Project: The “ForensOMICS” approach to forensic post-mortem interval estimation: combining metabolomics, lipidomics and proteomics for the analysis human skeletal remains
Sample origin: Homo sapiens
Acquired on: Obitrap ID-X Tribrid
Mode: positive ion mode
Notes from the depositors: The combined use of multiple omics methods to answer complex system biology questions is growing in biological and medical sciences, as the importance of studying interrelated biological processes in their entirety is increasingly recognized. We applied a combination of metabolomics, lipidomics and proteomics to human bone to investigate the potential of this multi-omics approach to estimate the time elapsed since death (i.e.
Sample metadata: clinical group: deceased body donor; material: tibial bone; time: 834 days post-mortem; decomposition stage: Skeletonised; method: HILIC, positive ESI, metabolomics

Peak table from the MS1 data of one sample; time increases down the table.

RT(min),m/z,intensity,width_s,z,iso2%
2.37,729.8282,2.9e5,3,3,-
2.37,226.1431,2.6e5,6,1,-
2.37,754.5163,2.5e5,5,-,-
2.37,768.5229,1.9e5,5,3,-
2.37,570.1442,1.6e5,6,-,-
2.37,244.2053,1.6e5,3,-,-
2.37,581.1511,1.4e5,7,2,-
2.37,298.1752,1.1e5,10,-,-
2.37,580.9001,1.1e5,5,2,-
2.37,208.1326,8.4e4,6,-,-
2.37,637.3943,6.3e4,5,-,-
2.38,744.5031,1.2e5,4,3,-
2.38,170.1170,1.1e5,5,-,-
2.38,592.1577,1.0e5,5,-,-
2.38,783.1975,8.5e4,7,3,-
2.38,210.1097,8.5e4,2,-,-
2.38,753.9710,7.7e4,10,-,-
2.38,129.1018,7.1e4,6,-,-
2.38,775.9845,6.5e4,9,-,-
2.39,213.1228,1.3e5,13,-,-
2.39,229.1540,1.1e5,7,-,-
2.39,262.1043,9.2e4,7,-,-
2.40,173.4613,2.2e5,4,-,-
2.41,241.1257,1.9e5,6,-,-
2.41,340.1961,1.1e5,5,-,-
2.41,251.1360,8.4e4,6,-,-
2.42,346.2583,2.3e5,5,1,-
2.42,225.1227,1.3e5,6,-,-
2.42,574.1432,1.0e5,5,-,-
2.42,759.1787,9.3e4,6,3,-
2.42,591.9060,7.9e4,7,-,-
2.42,774.1888,6.3e4,5,-,-
2.43,368.2406,1.1e5,4,-,-
2.43,443.2321,6.6e4,5,-,-
2.43,603.4151,6.3e4,5,-,-
2.44,127.0498,1.7e5,6,-,-
2.44,328.2474,1.6e5,4,-,-
2.44,798.2077,8.2e4,5,-,-
2.44,603.1647,7.8e4,7,-,-
2.47,552.3504,1.0e5,11,-,-
2.47,231.1197,8.4e4,5,-,-
2.47,330.2015,7.6e4,5,-,-
2.47,317.2062,2.3e5,6,-,-
2.47,224.1275,1.8e5,10,-,-
2.47,243.1848,7.4e4,3,-,-
2.47,722.5085,6.3e4,9,-,-
2.49,209.1377,2.9e5,6,-,-
2.49,137.0705,2.3e5,10,-,-
2.49,186.2210,1.5e5,5,-,-
2.49,210.1231,7.3e4,7,-,-
2.49,578.7459,7.2e4,10,-,-
2.49,538.3441,7.0e4,5,-,-
2.49,238.1179,6.8e4,7,-,-
2.49,503.3110,6.8e4,4,-,-
2.52,243.1197,1.0e5,2,-,-
2.53,238.1643,1.6e5,3,-,-
2.53,309.1226,9.7e4,6,-,-
2.56,298.2004,2.7e5,4,1,-
2.56,338.1929,2.2e5,3,-,-
2.56,356.1810,1.7e5,5,-,-
2.56,567.3602,8.6e4,18,-,-
2.56,443.2857,8.2e4,3,-,-
2.56,253.1638,7.6e4,6,-,-
2.56,700.5554,7.0e4,10,-,-
2.56,312.2007,6.5e4,3,-,-
2.57,253.0787,2.1e5,5,-,-
2.57,366.2248,1.8e5,2,-,-
2.57,240.1587,1.3e5,4,-,-
2.57,528.4048,1.2e5,15,-,-
2.57,368.2405,9.6e4,2,-,-
2.57,276.1546,9.4e4,4,-,-
2.57,199.0707,8.5e4,3,-,-
2.58,326.2316,2.8e5,3,1,-
2.58,238.1066,2.0e5,3,-,-
2.58,304.2990,1.6e5,11,-,-
2.58,318.2266,1.6e5,3,-,-
2.58,328.2474,1.5e5,3,-,-
2.58,346.2582,1.5e5,3,-,-
2.58,308.2210,1.4e5,5,-,-
2.58,267.1315,1.2e5,3,-,-
2.58,279.1311,1.0e5,3,-,-
2.58,340.2094,1.0e5,2,-,-
2.58,293.1466,9.5e4,5,-,-
2.58,378.2003,7.0e4,3,-,-
2.58,309.2261,6.7e4,24,-,-
2.59,835.5264,3.3e5,3,1,-
2.59,342.1654,3.3e5,3,-,-
2.59,271.1644,2.9e5,3,-,-
2.59,289.1426,2.8e5,3,-,-
2.59,966.5847,2.3e5,2,1,-
2.59,429.2701,2.3e5,3,-,-
2.59,257.1488,2.3e5,3,-,-
2.59,198.1119,2.2e5,3,-,-
2.59,330.1651,2.1e5,3,-,-
2.59,356.2175,1.9e5,3,-,-
2.59,452.2499,1.8e5,3,-,-
2.59,366.1632,1.8e5,5,-,-
2.59,364.1479,1.7e5,3,-,-
2.59,245.1488,1.6e5,3,-,-
2.59,441.2336,1.4e5,3,-,-
2.59,429.2334,1.2e5,2,-,-
2.59,352.1846,1.2e5,5,-,-
2.59,340.1861,1.1e5,4,-,-
2.59,383.2284,1.1e5,6,-,-
2.59,132.1015,9.7e4,2,-,-
2.59,441.2702,9.7e4,2,-,-
2.59,430.2644,9.3e4,4,-,-
2.59,180.1014,6.7e4,7,-,-
2.59,127.0385,6.4e4,33,-,-
2.60,256.1649,3.9e5,3,-,-
2.60,294.1304,3.9e5,4,-,-
2.60,576.2504,3.5e5,3,-,-
2.60,300.1545,3.5e5,3,-,-
2.60,197.0915,3.4e5,3,-,-
2.60,330.2014,3.4e5,3,-,-
2.60,479.1982,3.3e5,3,-,-
2.60,239.1382,3.2e5,3,-,-
2.60,344.1810,3.2e5,4,-,-
2.60,268.1284,2.8e5,3,-,-
2.60,173.4616,2.8e5,4,-,-
2.60,254.1380,2.7e5,4,-,-
2.60,590.2660,2.5e5,2,-,-
2.60,312.1545,2.3e5,3,-,-
2.60,269.1488,2.3e5,3,-,-
2.60,236.1274,2.2e5,4,-,-
2.60,385.2077,2.1e5,3,-,-
2.60,355.1970,2.1e5,3,-,-
2.60,245.1125,2.1e5,3,-,-
2.60,359.1919,2.0e5,3,-,-
2.60,500.3070,1.9e5,2,-,-
2.60,324.1542,1.9e5,3,-,-
2.60,169.0966,1.8e5,4,-,-
2.60,226.1068,1.8e5,2,-,-
2.60,282.1439,1.8e5,6,-,-
2.60,342.2270,1.7e5,3,-,-
2.60,229.1176,1.7e5,3,-,-
2.60,426.2342,1.6e5,3,-,-
2.60,329.2176,1.6e5,3,-,-
2.60,329.1810,1.4e5,3,-,-
2.60,397.2077,1.4e5,3,-,-
2.60,114.0546,1.4e5,4,-,-
2.60,333.1546,1.2e5,2,-,-
2.60,116.0702,1.2e5,5,-,-
2.60,427.2542,1.2e5,4,-,-
2.60,112.0753,1.2e5,4,-,-
2.60,229.1540,1.2e5,9,-,-
2.60,402.2332,1.2e5,3,-,-
2.60,167.1174,1.2e5,3,-,-
2.60,140.0702,1.1e5,4,-,-
2.60,244.1649,1.1e5,2,-,-
2.60,209.1279,1.1e5,4,-,-
2.60,362.2531,1.1e5,4,-,-
2.60,266.1475,1.0e5,4,-,-
2.60,355.2337,1.0e5,2,-,-
2.60,156.1014,1.0e5,3,-,-
2.60,369.2129,1.0e5,5,-,-
2.60,154.0858,9.6e4,5,-,-
2.60,358.2073,9.1e4,6,-,-
2.60,186.1119,9.0e4,5,-,-
2.60,326.1702,8.9e4,7,-,-
2.60,103.9552,8.8e4,5,-,-
2.60,382.2198,8.6e4,5,-,-
2.60,212.1387,8.4e4,5,-,-
2.60,296.1598,8.1e4,3,-,-
2.60,342.2016,8.1e4,5,-,-
2.60,337.1172,7.6e4,3,-,-
2.60,383.1921,7.2e4,5,-,-
2.60,518.3162,7.2e4,3,-,-
2.60,341.2174,7.0e4,5,-,-
2.60,310.1751,6.9e4,5,-,-
2.60,173.0915,6.6e4,2,-,-
2.61,211.1435,3.9e5,3,-,-
2.61,128.0702,3.0e5,4,-,-
2.61,244.1536,2.9e5,3,-,-
2.61,244.1285,2.9e5,3,-,-
2.61,312.1909,2.9e5,3,-,-
2.61,199.1071,2.7e5,4,-,-
2.61,341.1812,2.4e5,4,-,-
2.61,315.2018,2.2e5,3,-,-
2.61,241.1176,2.1e5,5,-,-
2.61,213.1227,2.0e5,6,-,-
2.61,260.1233,1.9e5,2,-,-
2.61,226.1431,1.8e5,3,-,-
2.61,242.1129,1.8e5,3,-,-
2.61,390.2848,1.8e5,3,-,-
2.61,266.1107,1.7e5,3,-,-
2.61,456.2446,1.7e5,3,-,-
2.61,353.1814,1.6e5,4,-,-
2.61,230.1492,1.6e5,3,-,-
2.61,834.0283,1.5e5,4,-,-
2.61,278.1471,1.5e5,4,-,-
2.61,343.1970,1.4e5,2,-,-
2.61,215.1020,1.4e5,4,-,-
2.61,241.1536,1.4e5,6,-,-
2.61,470.2602,1.3e5,2,-,-
2.61,399.2231,1.3e5,5,-,-
2.61,397.2440,1.2e5,3,-,-
2.61,248.1849,1.2e5,3,-,-
2.61,272.2576,1.2e5,4,-,-
2.61,523.2866,1.2e5,5,-,-
2.61,121.9657,1.1e5,3,-,-
2.61,367.1971,1.1e5,5,-,-
2.61,407.1897,1.1e5,7,-,-
2.61,182.0806,9.1e4,3,-,-
2.61,185.1279,8.5e4,6,-,-
2.61,247.1069,8.0e4,3,-,-
2.61,346.2765,7.9e4,26,-,-
2.61,449.2377,7.3e4,3,-,-
2.61,189.1227,7.2e4,2,-,-
2.61,279.2309,7.1e4,4,-,-
2.61,144.0650,6.8e4,5,-,-
2.62,308.1209,3.0e5,4,-,-
2.62,378.1653,1.6e5,3,-,-
2.62,363.1638,1.5e5,4,-,-
2.62,177.1018,1.3e5,3,-,-
2.62,282.1054,1.2e5,3,-,-
2.62,167.0810,1.2e5,5,-,-
2.62,152.0701,1.2e5,6,-,-
2.62,284.1233,1.2e5,4,-,-
2.63,243.1332,3.6e5,4,-,-
2.63,569.3042,2.6e5,3,-,-
2.63,365.1567,2.4e5,5,-,-
2.63,453.2091,2.3e5,4,-,-
2.63,317.2578,2.3e5,2,-,-
2.63,357.3469,2.3e5,3,-,-
2.63,409.1830,2.1e5,4,-,-
2.63,372.2591,1.5e5,3,-,-
2.63,310.1253,1.4e5,8,-,-
2.63,238.1430,1.3e5,3,-,-
2.63,312.1196,1.3e5,4,-,-
2.63,541.2625,1.2e5,3,-,-
2.63,365.1805,1.2e5,5,-,-
2.63,259.1280,1.2e5,3,-,-
2.63,318.2994,1.0e5,2,-,-
2.63,364.1852,9.8e4,6,-,-
2.63,423.2222,9.0e4,6,-,-
2.63,833.5261,8.9e4,5,-,-
2.63,353.2175,8.6e4,3,-,-
2.63,270.1806,6.7e4,3,-,-
2.64,256.1746,3.4e5,3,-,-
2.64,256.1284,2.8e5,6,-,-
2.64,141.0654,2.7e5,3,-,-
2.64,284.2059,2.7e5,4,-,-
2.64,111.0549,2.0e5,5,-,-
2.64,793.4789,1.9e5,4,-,-
2.64,371.1922,1.8e5,5,-,-
2.64,155.0810,1.4e5,4,-,-
2.64,129.1018,1.4e5,4,-,-
2.64,337.1841,1.4e5,6,-,-
2.64,401.2387,1.2e5,5,-,-
2.64,400.2547,1.2e5,4,-,-
2.64,924.5372,1.0e5,4,-,-
2.64,322.1365,7.3e4,6,-,-
2.64,562.3412,7.2e4,6,-,-
2.65,281.1101,9.3e4,2,-,-
2.66,173.4588,2.0e5,8,-,-
2.66,115.0862,1.6e5,4,-,-
2.66,367.1586,1.4e5,3,-,-
2.66,328.1494,7.5e4,9,-,-
2.66,337.1476,6.5e4,5,-,-
2.66,157.0966,6.3e4,6,-,-
2.67,274.2733,3.9e5,3,-,-
2.67,370.7352,3.8e5,2,-,-
2.67,712.0050,3.6e5,2,-,-
2.67,379.2485,3.5e5,3,-,-
2.67,753.4694,3.2e5,2,-,-
2.67,872.5396,2.8e5,2,-,-
2.67,579.9264,2.6e5,16,-,-
2.67,709.9445,2.5e5,3,-,-
2.67,414.7613,2.4e5,2,-,-
2.67,143.0810,2.4e5,3,-,-
2.67,775.9848,2.4e5,4,-,-
2.67,858.0982,2.3e5,2,-,-
2.67,596.3760,2.2e5,3,-,-
2.67,316.1858,2.0e5,5,-,-
2.67,581.7012,2.0e5,3,-,-
2.67,534.0510,2.0e5,3,-,-
2.67,298.1752,2.0e5,7,-,-
2.67,141.1017,1.8e5,3,-,-
2.67,809.4951,1.7e5,6,2,-
2.67,393.1745,1.6e5,6,-,-
2.67,139.0861,1.5e5,8,-,-
2.67,301.1862,1.5e5,5,-,-
2.67,230.2471,1.4e5,3,-,-
2.67,351.1633,1.4e5,3,-,-
2.67,339.1655,1.4e5,5,-,-
2.67,379.1585,1.4e5,5,-,-
2.67,794.4823,1.3e5,3,-,-
2.67,553.7238,1.3e5,7,-,-
2.67,610.3890,1.3e5,4,-,-
2.67,166.0857,1.3e5,7,-,-
2.67,949.7192,1.3e5,3,-,-
2.67,323.1693,1.2e5,5,-,-
2.67,611.3858,1.2e5,3,-,-
2.67,340.2088,1.2e5,4,-,-
2.67,164.1428,1.2e5,2,-,-
2.67,345.1762,1.1e5,3,-,-
2.67,281.2215,1.1e5,3,-,-
2.67,240.1336,1.1e5,7,-,-
2.67,596.5082,1.0e5,12,-,-
2.67,508.4561,9.7e4,2,-,-
2.67,514.3892,8.8e4,4,-,-
2.67,282.2055,8.7e4,5,-,-
2.67,656.5290,8.3e4,23,-,-
2.67,271.1280,8.2e4,7,-,-
2.67,296.1031,7.5e4,2,-,-
2.67,170.0807,6.8e4,5,-,-
2.67,498.2911,6.5e4,6,-,-
2.68,357.1762,1.6e5,5,-,-
2.68,338.1681,1.2e5,6,-,-
2.68,294.1422,7.7e4,3,-,-
2.69,311.1683,1.6e5,3,-,-
2.69,231.0969,9.9e4,3,-,-
2.69,191.0809,8.9e4,2,-,-
2.70,265.1152,1.1e5,6,-,-
2.70,424.2187,1.1e5,8,-,-
2.70,254.1015,8.4e4,2,-,-
2.70,318.2265,7.6e4,5,-,-
2.70,302.1338,6.8e4,3,-,-
2.70,174.0755,6.4e4,3,-,-
2.71,242.1492,2.2e5,5,-,-
2.71,159.0760,1.5e5,3,-,-
2.71,226.1180,8.8e4,5,-,-
2.71,324.1158,8.7e4,4,-,-
2.71,188.2003,3.3e5,4,-,-
2.71,810.9978,2.5e5,6,2,-
2.71,960.5917,1.5e5,2,1,-
2.71,208.0632,1.0e5,3,-,-
2.71,797.4750,7.0e4,3,-,-
2.71,520.2734,6.3e4,3,-,-
2.71,506.2571,6.3e4,2,-,-
2.72,211.0684,2.7e5,3,-,-
2.72,252.1313,2.3e5,8,-,-
2.72,182.1898,2.3e5,3,-,-
2.72,144.0651,2.1e5,4,-,-
2.72,278.1468,1.7e5,4,-,-
2.72,172.0599,1.4e5,4,-,-
2.72,309.1549,1.3e5,4,-,-
2.72,189.0865,1.3e5,4,-,-
2.72,802.9864,1.0e5,5,-,-
2.72,195.0743,8.0e4,4,-,-
2.72,524.7075,7.3e4,8,-,-
2.72,253.1164,6.5e4,4,-,-
2.72,292.1262,6.4e4,9,-,-
2.73,198.1272,1.1e5,3,-,-
2.73,182.0920,7.2e4,3,-,-
2.74,288.1434,2.0e5,4,-,-
2.74,239.1383,1.3e5,4,-,-
2.74,352.1474,1.0e5,6,-,-
2.74,155.1538,9.2e4,3,-,-
2.74,167.1174,7.4e4,5,-,-
2.75,123.0549,3.1e5,4,-,-
2.75,270.1441,2.4e5,6,-,-
2.75,330.1651,2.2e5,4,-,-
2.75,286.1754,1.3e5,5,-,-
2.75,212.1177,1.3e5,3,-,-
2.75,203.1021,1.3e5,4,-,-
2.75,802.4850,1.1e5,9,-,-
2.75,270.1329,1.1e5,4,-,-
2.75,255.1332,1.1e5,6,-,-
2.75,298.2004,7.7e4,5,-,-
2.75,211.1435,6.4e4,3,-,-
2.75,640.7376,6.4e4,4,-,-
2.76,257.1489,2.4e5,5,-,-
2.76,250.1795,1.8e5,5,-,-
2.76,227.1384,1.5e5,6,-,-
2.76,442.2290,1.3e5,5,-,-
2.76,170.9694,8.7e4,5,-,-
2.76,166.1222,8.6e4,5,-,-
2.76,150.1273,6.9e4,4,-,-
2.76,568.7332,6.7e4,14,-,-
2.77,272.2576,1.1e5,5,-,-
2.78,173.0916,3.2e5,4,-,-
2.78,252.1588,1.9e5,3,-,-
2.78,298.1389,1.5e5,14,-,-
2.78,120.0804,1.3e5,3,-,-
2.78,795.4778,1.2e5,4,2,-
2.78,398.2030,1.2e5,7,-,-
2.78,196.1075,1.1e5,4,-,-
2.78,320.1595,1.0e5,3,-,-
2.78,233.0914,6.9e4,3,-,-
2.79,199.1072,2.7e5,5,-,-
2.79,803.9904,2.3e5,5,2,-
2.79,303.2019,1.5e5,3,-,-
2.79,216.1336,1.1e5,8,-,-
2.79,167.1062,1.1e5,6,-,-
2.79,416.2136,1.0e5,4,-,-
2.79,279.1308,9.8e4,8,-,-
2.79,227.1496,9.3e4,3,-,-
2.79,272.1234,9.1e4,5,-,-
2.79,272.0999,8.8e4,4,-,-
2.79,200.1024,7.8e4,4,-,-
2.79,383.1923,6.9e4,5,-,-
2.79,355.2587,6.4e4,4,-,-
2.79,230.1129,6.3e4,3,-,-
2.80,242.1128,1.7e5,9,-,-
2.80,427.3888,1.3e5,4,-,-
2.80,324.1539,6.4e4,6,-,-
2.81,227.1748,3.1e5,4,-,-
2.81,449.6235,1.4e5,4,3,-
